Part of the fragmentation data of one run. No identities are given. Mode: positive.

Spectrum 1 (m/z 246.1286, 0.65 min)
peak|m/z|Intensität
1|69.037|49
2|84.050|93
3|85.009|69
4|86.066|210
5|87.024|83
6|97.995|104
7|109.996|613
8|113.080|601
9|124.013|117
10|129.077|57
11|138.066|41
12|141.078|999
13|142.081|42
14|155.096|67
15|166.064|457
16|167.066|44
17|187.086|91
18|212.071|116

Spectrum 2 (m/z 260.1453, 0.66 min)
peak|m/z|Intensität
1|70.034|59
2|72.048|90
3|83.029|324
4|84.014|920
5|84.050|114
6|86.066|999
7|87.069|48
8|101.043|128
9|102.027|67
10|104.042|137
11|110.043|71
12|120.054|77
13|129.041|115
14|129.077|125
15|130.061|56
16|132.076|391
17|143.095|91
18|147.052|59
19|161.069|94
20|196.125|142
21|197.109|316
22|242.134|408

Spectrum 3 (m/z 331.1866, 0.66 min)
peak|m/z|Intensität
1|72.049|181
2|84.014|367
3|84.050|166
4|86.066|952
5|102.026|167
6|120.054|153
7|129.040|132
8|131.091|173
9|141.041|126
10|143.094|316
11|144.041|999
12|147.052|235
13|157.039|132
14|159.089|244
15|161.070|192
16|162.053|346
17|166.064|172
18|184.040|189
19|197.110|157
20|200.084|559
21|201.068|463
22|218.093|147

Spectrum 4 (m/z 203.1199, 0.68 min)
peak|m/z|Intensität
1|84.050|155
2|86.066|999
3|132.077|330

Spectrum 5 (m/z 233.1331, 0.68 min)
peak|m/z|Intensität
1|74.028|295
2|84.014|45
3|84.049|63
4|84.998|999
5|86.001|54
6|86.065|214
7|103.026|125
8|120.054|472
9|132.077|87
10|144.078|84
11|169.112|45
12|173.060|85
13|187.124|52

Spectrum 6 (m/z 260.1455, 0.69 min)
peak|m/z|Intensität
1|70.033|74
2|72.046|56
3|83.030|204
4|84.014|659
5|84.050|96
6|86.066|999
7|101.042|99
8|102.025|82
9|110.041|60
10|120.054|98
11|129.041|98
12|129.077|112
13|132.076|274
14|143.094|231
15|144.040|67
16|147.052|70
17|156.053|56
18|170.975|142
19|188.988|60
20|196.126|125
21|197.109|309
22|242.132|339

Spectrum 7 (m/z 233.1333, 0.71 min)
peak|m/z|Intensität
1|74.028|202
2|84.998|999
3|86.002|63
4|86.066|175
5|103.026|65
6|120.054|244
7|132.077|92
8|144.078|101
9|173.059|82
10|187.125|45

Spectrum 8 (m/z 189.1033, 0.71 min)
peak|m/z|Intensität
1|70.033|49
2|84.050|167
3|86.066|999
4|110.044|63
5|120.053|43
6|132.076|138

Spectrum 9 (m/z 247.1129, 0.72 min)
peak|m/z|Intensität
1|69.996|133
2|84.050|112
3|85.009|40
4|86.066|999
5|88.009|328
6|96.052|45
7|97.994|91
8|109.996|414
9|113.080|541
10|120.055|75
11|124.014|117
12|132.077|300
13|138.067|62
14|141.078|956
15|142.081|77
16|155.094|43
17|156.079|195
18|166.064|320
19|184.076|66
20|187.087|87
21|201.104|240
22|212.072|65

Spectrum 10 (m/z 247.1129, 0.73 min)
peak|m/z|Intensität
1|69.996|86
2|84.049|73
3|86.066|999
4|88.009|439
5|97.995|79
6|100.010|76
7|105.042|59
8|109.996|478
9|110.044|51
10|113.080|581
11|124.014|127
12|129.076|67
13|132.076|297
14|138.066|65
15|141.078|874
16|142.082|47
17|156.079|199
18|166.064|235
19|184.074|71
20|187.087|95
21|201.104|226
22|212.074|61

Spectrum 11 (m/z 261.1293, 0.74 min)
peak|m/z|Intensität
1|84.014|999
2|85.017|52
3|86.066|732
4|102.026|249
5|132.077|484
6|141.041|41
7|152.083|49
8|197.108|350
9|243.117|49

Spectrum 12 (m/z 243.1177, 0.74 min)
peak|m/z|Intensität
1|70.033|96
2|84.014|608
3|84.051|303
4|86.066|553
5|87.069|63
6|88.009|62
7|96.015|74
8|105.041|999
9|109.997|92
10|110.044|460
11|113.080|198
12|116.042|61
13|120.055|69
14|122.069|164
15|129.076|254
16|130.025|71
17|132.076|221
18|141.078|118
19|152.083|65
20|166.039|47
21|175.098|94
22|197.108|96

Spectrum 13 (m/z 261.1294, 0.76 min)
peak|m/z|Intensität
1|84.014|999
2|84.997|51
3|85.017|49
4|86.066|706
5|102.026|283
6|120.055|54
7|129.040|48
8|132.076|458
9|197.109|396
10|243.118|43

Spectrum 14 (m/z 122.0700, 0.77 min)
peak|m/z|Intensität
1|77.007|597
2|79.023|418
3|95.020|217
4|103.026|695
5|104.030|124
6|105.016|378
7|105.042|999
8|106.045|137

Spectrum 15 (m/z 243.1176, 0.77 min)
peak|m/z|Intensität
1|70.030|145
2|72.048|171
3|84.014|494
4|84.049|545
5|86.066|999
6|93.015|129
7|96.015|83
8|105.041|733
9|110.043|464
10|113.079|94
11|116.039|90
12|122.045|86
13|122.069|250
14|129.077|457
15|132.076|158
16|141.077|133
17|143.094|99
18|156.056|144
19|158.070|143
20|175.099|370
21|197.108|118
22|197.147|87

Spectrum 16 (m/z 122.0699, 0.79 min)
peak|m/z|Intensität
1|77.007|599
2|78.011|60
3|79.023|356
4|95.019|231
5|103.026|770
6|104.030|93
7|105.016|450
8|105.041|999
9|106.046|193

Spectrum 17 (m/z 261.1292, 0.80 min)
peak|m/z|Intensität
1|70.034|53
2|84.014|999
3|84.050|93
4|85.019|40
5|86.066|732
6|102.026|290
7|120.054|40
8|129.040|69
9|129.076|76
10|132.077|496
11|133.080|40
12|152.083|53
13|197.109|435

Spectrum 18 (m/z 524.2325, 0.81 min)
peak|m/z|Intensität
1|72.048|474
2|116.043|832
3|117.045|48
4|129.076|37
5|157.050|83
6|169.038|39
7|174.079|136
8|175.085|39
9|221.075|44
10|238.104|62
11|279.120|69
12|296.145|50
13|297.132|45
14|309.132|330
15|310.136|80
16|312.140|81
17|401.172|37
18|445.168|41
19|446.151|47
20|463.177|226
21|464.180|96
22|524.231|999

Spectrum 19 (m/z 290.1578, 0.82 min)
peak|m/z|Intensität
1|72.048|245
2|74.029|71
3|84.050|65
4|86.029|92
5|86.066|200
6|87.024|57
7|96.015|66
8|104.042|225
9|110.042|48
10|113.043|98
11|114.064|202
12|129.076|92
13|130.062|43
14|131.056|226
15|132.078|99
16|141.042|49
17|159.053|41
18|159.090|999
19|160.093|67
20|175.096|45
21|191.081|180
22|288.188|51

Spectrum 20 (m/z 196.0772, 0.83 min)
peak|m/z|Intensität
1|77.007|57
2|84.050|53
3|91.025|181
4|94.012|235
5|103.026|93
6|105.016|59
7|105.041|133
8|108.029|86
9|109.037|784
10|118.013|78
11|118.038|609
12|119.046|195
13|121.038|537
14|123.055|108
15|133.040|534
16|134.041|63
17|135.043|260
18|137.034|999
19|138.038|121
20|150.067|956
21|151.069|70
22|161.037|73

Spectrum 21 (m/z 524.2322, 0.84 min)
peak|m/z|Intensität
1|72.048|559
2|116.044|833
3|117.046|56
4|134.035|42
5|157.051|146
6|158.057|54
7|167.023|38
8|169.039|57
9|174.078|138
10|175.085|52
11|221.074|62
12|235.127|39
13|238.102|62
14|279.119|46
15|309.132|347
16|310.136|74
17|312.142|48
18|445.166|43
19|446.151|40
20|463.177|280
21|464.180|70
22|524.232|999

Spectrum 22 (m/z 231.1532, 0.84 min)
peak|m/z|Intensität
1|69.037|94
2|70.033|266
3|72.048|84
4|84.051|88
5|84.998|857
6|86.002|63
7|86.066|999
8|110.044|89
9|116.043|79
10|120.055|41
11|144.078|53
12|173.060|70

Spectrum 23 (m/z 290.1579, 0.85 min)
peak|m/z|Intensität
1|70.034|47
2|72.049|201
3|74.028|52
4|84.050|42
5|86.030|89
6|86.066|178
7|87.025|73
8|96.015|54
9|104.040|112
10|105.043|45
11|113.044|87
12|114.064|155
13|120.054|56
14|129.078|122
15|131.055|225
16|132.077|113
17|141.040|51
18|159.054|83
19|159.090|999
20|175.096|56
21|191.082|89
22|259.148|44

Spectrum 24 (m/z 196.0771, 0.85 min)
peak|m/z|Intensität
1|70.033|103
2|91.024|163
3|94.012|232
4|103.026|136
5|105.017|65
6|105.041|148
7|107.020|69
8|108.029|101
9|109.037|770
10|110.040|77
11|118.015|78
12|118.039|470
13|119.046|168
14|121.038|583
15|123.055|112
16|133.039|459
17|134.041|56
18|135.043|319
19|137.035|999
20|138.038|75
21|150.068|829
22|151.072|90

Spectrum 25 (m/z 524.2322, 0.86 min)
peak|m/z|Intensität
1|72.048|607
2|116.044|951
3|117.046|76
4|133.072|39
5|157.050|152
6|158.057|55
7|169.039|74
8|174.078|174
9|175.085|43
10|195.094|57
11|221.073|73
12|238.102|71
13|279.121|68
14|309.132|416
15|310.135|74
16|463.177|238
17|464.180|87
18|524.232|999

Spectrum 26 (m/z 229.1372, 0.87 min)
peak|m/z|Intensität
1|69.036|54
2|70.033|999
3|84.013|80
4|84.050|146
5|84.998|156
6|86.066|565
7|87.068|44
8|91.025|44
9|110.044|83
10|116.044|420
11|117.049|43
12|120.054|47
13|122.986|44
14|128.010|105
15|129.075|71
16|130.061|56
17|138.066|87
18|229.138|75

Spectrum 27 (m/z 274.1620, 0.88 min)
peak|m/z|Intensität
1|70.033|42
2|72.048|634
3|84.050|85
4|86.065|169
5|104.042|88
6|116.044|66
7|120.053|54
8|129.077|106
9|130.023|44
10|143.093|999
11|144.096|59
12|166.982|46
13|171.091|75
14|175.096|46
15|184.992|79
16|203.003|70
17|203.120|50
18|221.018|41

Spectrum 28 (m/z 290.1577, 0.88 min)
peak|m/z|Intensität
1|72.048|317
2|84.050|56
3|86.028|77
4|86.066|408
5|87.025|186
6|104.040|71
7|110.044|90
8|114.065|65
9|120.055|103
10|129.077|95
11|131.056|999
12|132.077|446
13|143.093|57
14|156.052|91
15|159.053|185
16|159.090|592
17|173.107|107
18|201.102|55
19|203.121|115
20|213.141|111
21|219.114|90
22|259.149|148

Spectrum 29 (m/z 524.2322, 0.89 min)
peak|m/z|Intensität
1|72.049|689
2|116.043|942
3|117.047|84
4|134.034|45
5|136.050|63
6|157.050|125
7|158.056|48
8|167.023|47
9|169.038|47
10|174.079|155
11|221.074|63
12|235.128|45
13|238.102|60
14|279.120|67
15|296.145|80
16|297.133|54
17|309.132|391
18|310.135|74
19|446.152|46
20|463.176|276
21|464.179|71
22|524.232|999

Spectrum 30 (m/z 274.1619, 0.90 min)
peak|m/z|Intensität
1|70.033|64
2|72.049|841
3|84.015|51
4|84.050|103
5|86.067|176
6|104.043|64
7|110.045|45
8|112.059|49
9|120.056|76
10|129.076|408
11|130.063|72
12|140.998|53
13|143.093|999
14|144.041|57
15|157.078|41
16|161.069|43
17|166.978|61
18|171.091|66
19|175.097|60
20|184.991|87
21|203.003|65
22|203.120|80

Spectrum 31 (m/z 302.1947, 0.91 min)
peak|m/z|Intensität
1|72.049|323
2|74.028|76
3|86.066|999
4|87.069|65
5|98.031|98
6|101.042|72
7|104.043|55
8|110.069|60
9|114.064|62
10|120.054|106
11|128.080|191
12|129.077|113
13|159.090|361
14|173.070|104
15|173.107|471
16|175.065|70
17|185.144|454
18|187.087|99
19|189.104|166
20|200.088|118
21|217.115|280
22|245.112|409

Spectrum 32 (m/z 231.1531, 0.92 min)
peak|m/z|Intensität
1|69.037|40
2|70.033|136
3|72.049|999
4|84.050|278
5|84.998|63
6|86.066|577
7|103.026|52
8|110.043|76
9|116.043|238
10|120.053|129
11|129.077|146
12|132.077|94
13|172.089|45

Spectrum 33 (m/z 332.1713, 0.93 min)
peak|m/z|Intensität
1|72.048|426
2|84.014|242
3|84.050|139
4|86.066|999
5|102.026|347
6|129.076|410
7|130.023|89
8|141.078|85
9|143.094|653
10|144.041|528
11|147.053|145
12|155.058|130
13|156.079|103
14|157.111|141
15|162.054|469
16|183.092|255
17|185.144|180
18|186.103|165
19|199.160|166
20|201.067|145
21|201.104|317
22|215.120|103

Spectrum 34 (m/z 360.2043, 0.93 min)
peak|m/z|Intensität
1|72.048|284
2|84.014|106
3|84.050|66
4|86.066|999
5|102.025|106
6|116.043|105
7|129.077|141
8|130.025|80
9|133.036|207
10|143.094|146
11|144.040|410
12|148.035|130
13|161.070|200
14|173.105|77
15|185.144|303
16|187.123|119
17|199.161|349
18|200.163|65
19|229.099|65
20|245.097|198
21|246.128|91
22|247.112|74

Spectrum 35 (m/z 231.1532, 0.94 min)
peak|m/z|Intensität
1|70.033|91
2|72.048|621
3|84.013|40
4|86.066|999
5|87.069|51
6|116.043|114
7|120.055|89

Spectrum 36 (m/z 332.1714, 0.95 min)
peak|m/z|Intensität
1|72.048|447
2|84.013|235
3|84.050|153
4|86.066|999
5|102.026|550
6|104.042|234
7|129.076|206
8|144.041|328
9|147.052|210
10|148.037|348
11|155.059|272
12|156.078|130
13|157.110|214
14|162.053|170
15|166.027|174
16|183.055|132
17|183.092|503
18|185.144|135
19|201.104|708
20|215.084|272
21|217.100|143
22|219.079|144

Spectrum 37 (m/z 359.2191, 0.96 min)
peak|m/z|Intensität
1|84.013|100
2|84.050|182
3|86.066|999
4|87.069|64
5|102.027|77
6|116.042|77
7|129.077|766
8|133.036|256
9|140.048|76
10|143.093|172
11|144.042|200
12|147.052|66
13|161.069|182
14|171.092|106
15|173.106|272
16|187.124|141
17|199.161|309
18|216.115|66
19|229.100|85
20|245.096|80
21|246.129|65
22|258.128|88

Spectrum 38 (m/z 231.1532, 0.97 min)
peak|m/z|Intensität
1|70.032|64
2|72.048|235
3|84.050|56
4|86.066|999
5|87.069|49
6|116.043|128
7|120.054|41

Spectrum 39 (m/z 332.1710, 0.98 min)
peak|m/z|Intensität
1|72.049|271
2|84.013|289
3|84.051|228
4|86.066|999
5|102.026|470
6|104.043|222
7|120.054|213
8|129.076|124
9|144.041|236
10|148.036|523
11|155.058|238
12|157.110|156
13|162.053|177
14|166.028|168
15|183.055|143
16|183.092|225
17|185.143|308
18|201.104|473
19|215.084|308
20|217.100|314
21|219.078|168
22|242.134|128

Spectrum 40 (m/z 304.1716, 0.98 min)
peak|m/z|Intensität
1|72.049|193
2|86.066|999
3|98.032|129
4|100.047|74
5|101.043|81
6|110.043|75
7|116.044|99
8|120.054|153
9|128.082|82
10|129.075|100
11|130.061|65
12|134.056|108
13|157.110|299
14|159.090|155
15|172.087|101
16|173.071|430
17|173.106|205
18|185.143|79
19|200.088|149
20|203.118|64
21|217.115|257
22|245.113|429

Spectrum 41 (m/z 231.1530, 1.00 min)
peak|m/z|Intensität
1|70.033|141
2|72.048|237
3|84.014|77
4|84.050|111
5|86.066|999
6|103.026|41
7|110.042|60
8|116.043|245

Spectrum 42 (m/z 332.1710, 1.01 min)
peak|m/z|Intensität
1|70.033|118
2|72.048|207
3|84.013|154
4|84.050|156
5|86.066|999
6|102.026|228
7|116.044|109
8|120.054|107
9|129.077|183
10|132.077|102
11|144.041|203
12|148.037|272
13|157.111|134
14|162.053|99
15|185.144|456
16|187.087|139
17|201.069|120
18|201.104|179
19|215.084|97
20|217.100|547
21|219.080|155
22|219.114|97

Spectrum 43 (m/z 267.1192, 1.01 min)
peak|m/z|Intensität
1|74.028|140
2|103.026|52
3|120.054|999
4|121.057|85
5|151.050|56
6|166.064|246

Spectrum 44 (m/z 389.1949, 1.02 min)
peak|m/z|Intensität
1|84.014|565
2|86.066|718
3|102.026|452
4|120.054|210
5|129.040|999
6|131.092|151
7|132.076|339
8|147.052|263
9|148.037|220
10|162.054|215
11|167.059|298
12|183.092|287
13|195.056|288
14|197.109|458
15|201.103|292
16|212.084|450
17|240.080|216
18|241.078|139
19|242.134|256
20|243.117|430
21|258.093|336
22|259.077|292

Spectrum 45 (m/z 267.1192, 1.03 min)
peak|m/z|Intensität
1|74.028|200
2|84.050|62
3|86.066|47
4|103.024|58
5|120.054|999
6|121.057|69
7|131.023|63
8|151.052|49
9|158.073|74
10|166.064|253
11|176.085|47

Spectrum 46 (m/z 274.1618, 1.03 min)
peak|m/z|Intensität
1|72.049|52
2|84.015|40
3|84.049|121
4|86.066|576
5|110.046|50
6|115.060|679
7|120.054|122
8|129.077|140
9|130.059|50
10|132.076|999
11|133.079|54
12|143.057|188
13|144.041|90
14|157.110|274
15|175.100|41
16|201.102|51
17|203.119|238

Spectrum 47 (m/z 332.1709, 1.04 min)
peak|m/z|Intensität
1|70.032|222
2|72.048|201
3|84.014|95
4|84.050|173
5|86.066|780
6|102.026|182
7|116.044|229
8|120.054|152
9|127.061|236
10|129.076|190
11|130.060|120
12|142.062|510
13|144.041|173
14|148.037|202
15|169.077|139
16|170.059|108
17|173.071|88
18|185.144|230
19|187.087|999
20|201.070|93
21|217.100|658
22|219.079|102

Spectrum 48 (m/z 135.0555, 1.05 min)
peak|m/z|Intensität
1|77.007|528
2|78.011|103
3|79.022|218
4|91.025|999
5|91.996|47
6|92.031|93
7|95.020|178
8|102.017|47
9|103.026|460
10|104.031|53
11|105.016|262
12|105.041|276
13|106.019|47
14|118.014|40
15|119.023|89
16|120.029|156
17|135.056|109

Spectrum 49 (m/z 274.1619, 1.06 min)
peak|m/z|Intensität
1|70.032|107
2|72.048|69
3|84.051|325
4|86.066|804
5|91.025|66
6|110.044|48
7|115.060|737
8|120.053|165
9|121.060|52
10|129.077|154
11|132.076|999
12|133.079|93
13|134.084|48
14|136.051|48
15|143.057|141
16|156.054|65
17|157.111|289
18|201.104|65
19|203.120|392
20|209.084|47

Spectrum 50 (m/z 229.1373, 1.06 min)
peak|m/z|Intensität
1|70.033|241
2|71.035|44
3|72.049|60
4|84.050|61
5|84.929|57
6|86.066|487
7|112.060|82
8|113.081|53
9|115.024|42
10|116.043|999
11|120.053|56
12|130.060|47
13|155.092|42
14|185.081|56

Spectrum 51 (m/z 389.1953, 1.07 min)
peak|m/z|Intensität
1|84.014|413
2|86.066|999
3|102.026|512
4|116.042|213
5|129.039|536
6|130.023|206
7|131.092|815
8|132.076|463
9|148.037|564
10|167.060|309
11|181.040|445
12|183.092|202
13|195.056|215
14|197.109|242
15|208.076|296
16|213.068|262
17|225.107|286
18|242.135|319
19|243.117|318
20|258.094|835
21|259.079|502
22|387.159|279

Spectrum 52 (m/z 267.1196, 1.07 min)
peak|m/z|Intensität
1|70.032|79
2|74.028|140
3|84.013|69
4|84.050|139
5|86.066|128
6|91.023|134
7|103.026|70
8|105.042|106
9|107.016|54
10|110.043|106
11|120.055|999
12|129.075|66
13|130.061|63
14|135.056|58
15|136.052|99
16|140.058|57
17|149.036|80
18|151.050|75
19|156.054|122
20|158.076|110
21|166.065|201
22|172.085|55

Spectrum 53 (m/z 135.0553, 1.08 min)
peak|m/z|Intensität
1|65.007|63
2|77.007|495
3|79.022|155
4|91.024|999
5|92.030|184
6|94.012|52
7|95.020|72
8|103.026|623
9|105.017|313
10|105.042|286
11|119.017|125
12|120.030|179
13|135.053|45

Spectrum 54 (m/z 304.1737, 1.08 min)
peak|m/z|Intensität
1|72.049|72
2|74.027|157
3|84.014|55
4|86.066|999
5|87.070|111
6|100.047|214
7|101.043|94
8|110.032|164
9|127.063|85
10|132.076|287
11|141.114|58
12|145.073|529
13|155.057|50
14|157.110|94
15|173.070|49
16|185.145|172
17|187.124|122
18|189.104|120
19|197.109|90
20|199.161|71
21|215.122|60
22|233.132|157

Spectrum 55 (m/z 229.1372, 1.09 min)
peak|m/z|Intensität
1|70.034|115
2|86.066|496
3|116.043|999
4|117.047|42
5|211.135|42

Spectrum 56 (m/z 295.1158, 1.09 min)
peak|m/z|Intensität
1|84.014|167
2|103.026|45
3|120.054|999
4|121.058|63
5|166.065|245
6|186.070|49
7|231.095|80

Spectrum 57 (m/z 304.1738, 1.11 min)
peak|m/z|Intensität
1|72.048|170
2|74.028|225
3|83.031|58
4|84.014|44
5|86.066|999
6|100.047|226
7|101.043|79
8|110.032|126
9|120.054|123
10|127.060|110
11|129.076|50
12|132.077|270
13|145.073|541
14|157.110|107
15|169.112|58
16|173.072|97
17|185.145|150
18|187.124|65
19|189.103|107
20|197.110|64
21|203.118|67
22|233.132|103

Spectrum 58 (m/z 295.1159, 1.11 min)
peak|m/z|Intensität
1|84.014|166
2|102.026|66
3|103.027|41
4|120.054|999
5|121.058|92
6|166.064|266
7|186.071|67
8|231.095|87

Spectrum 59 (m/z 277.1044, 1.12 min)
peak|m/z|Intensität
1|70.032|94
2|84.013|140
3|84.051|112
4|86.065|137
5|95.058|48
6|97.040|51
7|110.044|90
8|120.054|999
9|121.075|51
10|123.981|54
11|124.988|54
12|129.076|160
13|136.052|87
14|138.073|44
15|144.040|69
16|148.036|51
17|166.065|173
18|175.094|45
19|193.074|43
20|231.093|59
21|246.099|60
22|253.086|45

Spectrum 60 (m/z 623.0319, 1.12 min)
peak|m/z|Intensität
1|289.930|45
2|331.942|85
3|351.949|53
4|393.962|165
5|395.956|38
6|413.968|99
7|415.965|108
8|455.981|134
9|457.978|64
10|475.988|153
11|477.984|295
12|478.978|41
13|540.004|811
14|541.005|90
15|558.015|282
16|623.031|999

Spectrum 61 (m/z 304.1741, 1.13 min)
peak|m/z|Intensität
1|72.049|152
2|74.028|121
3|84.013|61
4|86.066|999
5|100.047|194
6|101.042|71
7|110.034|48
8|120.054|151
9|127.060|44
10|132.077|191
11|145.073|456
12|157.110|60
13|173.071|73
14|185.144|161
15|186.147|45
16|187.123|75
17|189.103|107
18|233.132|75

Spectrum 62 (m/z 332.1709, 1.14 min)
peak|m/z|Intensität
1|70.032|225
2|84.014|225
3|86.066|999
4|102.026|517
5|116.043|176
6|130.061|385
7|132.076|298
8|134.055|152
9|144.042|148
10|148.037|165
11|155.058|371
12|157.110|123
13|173.070|582
14|175.084|144
15|185.073|109
16|187.123|442
17|197.109|157
18|198.056|90
19|199.159|270
20|203.083|142
21|217.100|350
22|243.117|101

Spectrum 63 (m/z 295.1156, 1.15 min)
peak|m/z|Intensität
1|84.014|145
2|86.066|53
3|102.025|53
4|103.026|70
5|120.054|999
6|121.057|82
7|166.063|216
8|231.097|79

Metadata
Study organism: Several mushrooms species
MS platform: impact HD
Sample: material: mushroom fruiting body tissue; setting: wild collected, mushroom festival, rural; extract: methanol
Dataset: Mount Pisgah Mushrooms 2019 Samples
Repository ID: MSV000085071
